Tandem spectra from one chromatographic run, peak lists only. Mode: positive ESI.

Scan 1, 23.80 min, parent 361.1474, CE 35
315.1882, 100%; 299.2512, 51%; 199.1779, 16%; 203.1743, 16%; 343.2437, 13%; 185.0348, 9%; 181.1063, 4%

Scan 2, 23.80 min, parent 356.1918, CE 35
176.9334, 100%; 338.6984, 78%; 131.1583, 31%; 337.7008, 6%; 275.1147, 2%; 113.1455, 1%; 164.1573, 1%; 194.1710, 1%; 163.0668, 1%

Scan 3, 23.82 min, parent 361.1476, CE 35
315.2052, 100%; 299.2471, 49%; 199.1665, 17%; 203.1442, 16%; 343.2133, 13%; 185.0938, 8%; 181.1584, 5%

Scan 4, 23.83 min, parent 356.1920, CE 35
176.9182, 100%; 338.6919, 77%; 275.0580, 1%; 194.1210, 1%

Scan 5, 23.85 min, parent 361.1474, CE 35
315.1915, 100%; 299.1746, 48%; 199.1566, 17%; 203.1449, 16%; 343.1773, 12%; 185.0973, 9%; 181.1808, 5%

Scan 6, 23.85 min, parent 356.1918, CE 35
176.9269, 100%; 338.7559, 64%; 131.1681, 30%; 337.9618, 13%; 113.1471, 2%

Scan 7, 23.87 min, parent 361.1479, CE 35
315.1718, 100%; 299.1785, 52%; 199.1009, 16%; 203.0745, 14%; 343.1617, 13%; 185.1149, 8%; 181.1668, 5%

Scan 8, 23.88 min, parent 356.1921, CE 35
177.0111, 100%; 338.7598, 67%; 131.0932, 29%; 337.9727, 15%; 113.1309, 1%

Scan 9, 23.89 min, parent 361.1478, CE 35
315.1563, 100%; 299.1743, 49%; 199.0880, 15%; 203.1599, 15%; 343.2065, 13%; 185.0858, 8%; 181.1662, 5%

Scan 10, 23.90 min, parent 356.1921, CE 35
176.9309, 100%; 338.7746, 65%; 131.1694, 30%; 338.0402, 17%; 113.1432, 1%

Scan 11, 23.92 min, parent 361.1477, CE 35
315.1532, 100%; 299.2055, 51%; 199.1810, 17%; 203.0833, 15%; 343.2018, 13%; 185.0917, 8%; 181.1459, 5%

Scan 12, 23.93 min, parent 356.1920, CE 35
176.9933, 100%; 338.7437, 75%; 131.1317, 30%; 337.8766, 11%; 164.0789, 3%; 163.1181, 2%; 113.1398, 1%

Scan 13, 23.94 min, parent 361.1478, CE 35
315.2048, 100%; 299.1946, 53%; 203.0844, 17%; 199.1938, 17%; 343.1581, 14%; 185.0518, 7%; 181.1841, 5%

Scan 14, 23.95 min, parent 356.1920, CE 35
177.0260, 100%; 338.7585, 69%; 131.0588, 29%; 337.8976, 9%; 164.1597, 9%; 163.0533, 7%

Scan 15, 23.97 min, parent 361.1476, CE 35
315.1816, 100%; 299.2161, 51%; 199.1552, 16%; 203.0942, 15%; 343.2415, 12%; 185.1056, 7%; 181.1482, 5%

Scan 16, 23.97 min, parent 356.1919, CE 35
177.1109, 100%; 338.7119, 85%; 131.1738, 35%; 164.1777, 34%; 163.0857, 28%; 194.1581, 1%; 146.1473, 1%; 145.1304, 1%

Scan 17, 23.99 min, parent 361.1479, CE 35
315.1689, 100%; 299.1780, 54%; 203.1529, 18%; 199.1234, 17%; 343.2168, 14%; 185.1058, 8%; 181.1660, 5%

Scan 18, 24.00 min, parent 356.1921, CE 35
177.0611, 100%; 164.0866, 84%; 338.6916, 80%; 163.0758, 73%; 131.1743, 32%; 146.1234, 3%; 145.0902, 3%; 194.1353, 1%; 290.1731, 1%; 260.0298, 1%

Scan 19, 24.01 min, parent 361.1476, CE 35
315.1738, 100%; 299.2445, 52%; 199.1751, 15%; 203.0938, 15%; 343.2339, 14%; 185.0425, 8%; 181.0913, 5%

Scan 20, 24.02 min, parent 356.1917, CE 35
164.0554, 100%; 163.0598, 83%; 176.9937, 52%; 131.0881, 15%; 146.0401, 3%; 290.2053, 3%; 145.0869, 3%; 337.3202, 3%; 302.2356, 2%; 236.1582, 2%; 194.1618, 1%

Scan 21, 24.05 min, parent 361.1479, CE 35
315.1683, 100%; 299.1705, 53%; 203.0618, 16%; 199.1694, 16%; 343.2307, 13%; 185.1302, 8%; 181.0902, 5%; 352.1855, 2%

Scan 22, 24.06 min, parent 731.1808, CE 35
377.1240, 100%; 713.1204, 4%; 539.0981, 3%; 685.2524, 2%; 554.2989, 1%; 359.1077, 1%; 569.2238, 1%; 611.1496, 1%

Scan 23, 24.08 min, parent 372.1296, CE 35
354.2348, 100%; 163.1380, 76%; 363.1194, 48%; 210.1422, 31%; 312.2080, 22%; 291.2547, 17%; 259.1716, 15%; 326.3425, 14%; 203.0710, 10%; 355.2325, 10%; 310.2755, 10%; 302.2661, 10%; 336.2614, 9%; 268.1509, 9%; 267.2408, 8%; 204.1719, 7%; 289.2586, 7%; 315.7604, 7%

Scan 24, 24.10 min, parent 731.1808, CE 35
377.1100, 100%; 539.1505, 2%; 713.0473, 2%; 611.1015, 1%; 359.1718, 1%

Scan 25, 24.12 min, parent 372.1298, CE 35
354.1845, 100%; 163.1508, 72%; 210.1507, 49%; 363.1174, 33%; 265.9308, 24%; 355.1431, 22%; 192.1327, 18%; 286.1990, 15%; 312.2373, 13%; 245.1874, 11%; 302.2585, 10%; 273.2898, 9%; 259.0402, 9%; 211.1484, 9%; 209.1593, 8%; 328.2685, 8%; 357.1448, 8%; 216.1311, 7%

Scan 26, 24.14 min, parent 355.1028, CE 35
163.0656, 100%; 337.0869, 40%; 289.1641, 29%; 235.0488, 19%; 259.0585, 17%; 301.1191, 12%; 319.0219, 11%; 145.0963, 4%

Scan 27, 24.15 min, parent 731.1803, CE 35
377.1312, 100%; 611.0686, 2%

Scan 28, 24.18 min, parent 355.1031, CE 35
163.0559, 100%; 337.1777, 48%; 289.1414, 36%; 235.0907, 22%; 259.0844, 20%; 301.0925, 14%; 319.0950, 12%; 145.1105, 4%

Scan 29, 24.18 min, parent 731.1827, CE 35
377.0977, 100%; 611.1263, 2%

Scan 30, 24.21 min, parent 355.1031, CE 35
163.0568, 100%; 337.0919, 50%; 289.1570, 36%; 235.0762, 22%; 259.0676, 22%; 301.1135, 15%; 319.1285, 12%; 145.0240, 4%

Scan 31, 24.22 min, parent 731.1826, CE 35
377.1028, 100%; 611.1165, 1%

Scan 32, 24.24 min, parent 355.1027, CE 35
163.0593, 100%; 337.1056, 46%; 289.1256, 32%; 235.1342, 21%; 259.1569, 19%; 301.1693, 14%; 319.0681, 11%; 145.0244, 4%

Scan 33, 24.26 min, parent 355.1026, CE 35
163.0563, 100%; 337.0896, 37%; 289.0569, 26%; 235.1722, 17%; 259.1172, 16%; 301.0803, 11%; 319.0727, 10%; 145.0381, 4%

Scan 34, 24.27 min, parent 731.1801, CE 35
377.1282, 100%; 611.1656, 2%

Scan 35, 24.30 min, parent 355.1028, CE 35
163.0424, 100%; 337.0871, 33%; 289.1412, 26%; 235.0939, 16%; 259.0740, 16%; 301.0855, 10%; 319.0558, 9%; 145.0443, 4%

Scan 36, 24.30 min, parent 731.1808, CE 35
377.1297, 100%; 611.1561, 3%; 713.0910, 1%

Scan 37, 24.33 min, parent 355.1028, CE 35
163.0287, 100%; 337.0529, 31%; 289.1155, 22%; 235.0789, 15%; 259.1773, 14%; 301.0637, 9%; 319.1005, 8%; 145.1062, 4%

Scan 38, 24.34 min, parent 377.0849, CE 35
359.1227, 100%; 309.0021, 76%; 215.1338, 47%; 308.0125, 23%; 185.1333, 13%; 197.0638, 7%; 331.2044, 6%; 179.0123, 5%; 287.1179, 3%; 341.1793, 2%; 257.1803, 1%; 319.2392, 1%; 203.0753, 1%

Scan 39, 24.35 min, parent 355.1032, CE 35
163.0685, 100%; 337.0703, 34%; 289.0709, 24%; 235.1554, 16%; 259.0553, 15%; 301.1881, 9%; 319.0836, 8%; 145.0946, 4%

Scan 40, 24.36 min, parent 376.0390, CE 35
307.9743, 100%

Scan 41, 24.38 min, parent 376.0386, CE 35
307.9572, 100%

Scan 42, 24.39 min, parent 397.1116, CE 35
355.2226, 100%; 365.2402, 100%; 295.1068, 71%; 341.2352, 58%; 379.1942, 31%; 174.1012, 23%; 372.2373, 19%; 285.0124, 17%; 314.8637, 14%; 337.0234, 14%; 270.0727, 13%; 227.1958, 11%; 374.2928, 10%; 163.0643, 10%; 245.1420, 10%; 315.7596, 9%; 251.3182, 9%; 363.0391, 9%

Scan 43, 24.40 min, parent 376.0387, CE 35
307.9590, 100%

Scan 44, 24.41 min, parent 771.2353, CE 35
397.1240, 100%

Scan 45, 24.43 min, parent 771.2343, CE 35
397.1321, 100%

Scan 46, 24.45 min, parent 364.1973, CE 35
185.0289, 100%; 167.0644, 15%; 346.7645, 7%; 109.1158, 5%; 149.1079, 1%

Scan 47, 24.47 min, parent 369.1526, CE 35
207.0941, 100%; 185.0298, 42%; 351.0936, 5%; 311.1952, 2%; 346.8930, 2%; 323.2854, 2%; 360.1173, 1%; 309.1497, 1%

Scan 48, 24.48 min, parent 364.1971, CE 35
185.0702, 100%; 167.1326, 14%; 346.8465, 6%; 109.1327, 5%; 346.2008, 3%; 125.1140, 2%; 149.1285, 2%

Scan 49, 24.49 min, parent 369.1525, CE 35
207.1700, 100%; 185.1121, 41%; 311.1809, 3%; 351.2542, 2%; 360.1027, 2%; 302.7231, 1%; 208.1061, 1%

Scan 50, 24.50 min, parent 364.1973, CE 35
185.0089, 100%; 167.1431, 15%; 346.7023, 8%; 125.1129, 2%; 149.0925, 2%; 346.0158, 1%

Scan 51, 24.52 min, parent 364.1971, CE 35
185.0056, 100%; 167.0681, 15%; 346.7266, 9%; 109.0725, 5%; 125.1227, 2%; 149.1440, 1%; 345.9185, 1%

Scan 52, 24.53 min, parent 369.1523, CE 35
207.1856, 100%; 185.1217, 52%; 351.2096, 9%; 288.0469, 2%; 323.3546, 2%; 283.2645, 1%; 208.1583, 1%; 203.0363, 1%; 309.2357, 1%

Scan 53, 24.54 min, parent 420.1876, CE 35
294.8938, 100%; 223.0737, 44%; 258.9409, 39%; 402.6973, 29%; 240.7719, 24%; 270.9843, 20%; 258.2942, 14%; 252.9553, 9%; 276.9861, 7%; 133.0844, 5%; 288.1220, 5%; 270.2705, 5%; 204.9964, 4%; 150.1289, 4%; 401.6949, 4%; 175.0628, 3%; 145.0856, 3%; 235.1250, 2%

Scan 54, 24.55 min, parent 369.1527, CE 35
207.1864, 100%; 185.0926, 54%; 351.0790, 12%; 348.6525, 2%; 360.2988, 2%; 288.1571, 2%; 189.1030, 2%; 276.1673, 2%; 203.0666, 2%; 323.1843, 2%; 333.0125, 2%; 286.1502, 1%; 311.1347, 1%; 309.2800, 1%

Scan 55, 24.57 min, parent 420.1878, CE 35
294.8920, 100%; 258.9594, 45%; 223.0772, 40%; 402.6516, 24%; 240.8239, 21%; 270.9628, 20%; 258.1855, 9%; 252.9828, 8%; 288.1311, 6%; 276.8653, 5%; 133.0548, 5%; 205.0731, 4%; 150.1459, 4%; 235.0071, 3%; 175.1111, 3%; 144.9931, 3%; 401.8528, 2%; 160.9372, 2%

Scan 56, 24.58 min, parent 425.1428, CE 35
293.1641, 100%; 335.1402, 18%; 317.1932, 18%; 275.1848, 16%; 407.3530, 9%; 365.2994, 5%; 333.1213, 5%; 415.9879, 5%; 358.9698, 3%; 259.1988, 2%; 395.2312, 2%; 377.0993, 2%; 366.1836, 2%; 389.1382, 2%; 263.1841, 2%; 320.6665, 2%; 311.2297, 1%; 416.6689, 1%

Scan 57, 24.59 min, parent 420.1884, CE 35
294.9789, 100%; 223.0390, 57%; 258.9165, 56%; 270.8347, 28%; 240.9239, 25%; 294.3341, 18%; 258.2151, 14%; 252.8179, 12%; 240.1640, 7%; 133.0483, 7%; 288.2406, 6%; 205.1312, 5%; 277.0804, 5%; 149.9671, 4%; 401.7994, 4%; 175.0209, 4%; 235.1081, 3%; 217.0234, 3%

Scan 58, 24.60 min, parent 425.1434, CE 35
293.2278, 100%; 317.1265, 20%; 335.1745, 14%; 333.1002, 11%; 275.0916, 9%; 407.1320, 9%; 365.1842, 5%; 379.3525, 4%; 263.2532, 4%; 416.2523, 3%; 342.2859, 3%; 358.7994, 3%; 291.3293, 2%; 395.2355, 2%; 377.3710, 2%; 294.2871, 2%; 177.0465, 2%; 359.6780, 2%

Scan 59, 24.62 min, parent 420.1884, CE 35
294.8755, 100%; 223.1101, 41%; 258.9052, 39%; 402.7117, 25%; 240.8825, 25%; 270.9415, 22%; 253.0090, 11%; 258.2827, 11%; 288.1793, 6%; 133.0229, 5%; 205.0982, 5%; 150.1447, 4%; 175.0516, 4%; 270.2567, 3%; 277.1755, 3%; 235.1392, 3%; 217.0640, 3%; 401.9514, 3%

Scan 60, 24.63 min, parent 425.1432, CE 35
293.1414, 100%; 317.1852, 16%; 335.0792, 16%; 275.1303, 5%; 407.2617, 5%; 245.0421, 4%; 294.2230, 4%; 365.2327, 4%; 357.3079, 3%; 333.1539, 3%; 159.1597, 3%; 377.1457, 2%; 379.1323, 2%; 263.0779, 2%; 259.1115, 2%; 245.7422, 2%; 344.3214, 2%; 304.2441, 2%

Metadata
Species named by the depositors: Eucalyptus camaldulensis
Instrument: LTQ-FT (Thermo Fisher Scientific)
This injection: isolate: KDRI2022_SE32_EC0001; organism: Eucalyptus camaldulensis; tissue: leaf
Title: Eucalyptus camaldulensis leaf metabolite analysis
Repository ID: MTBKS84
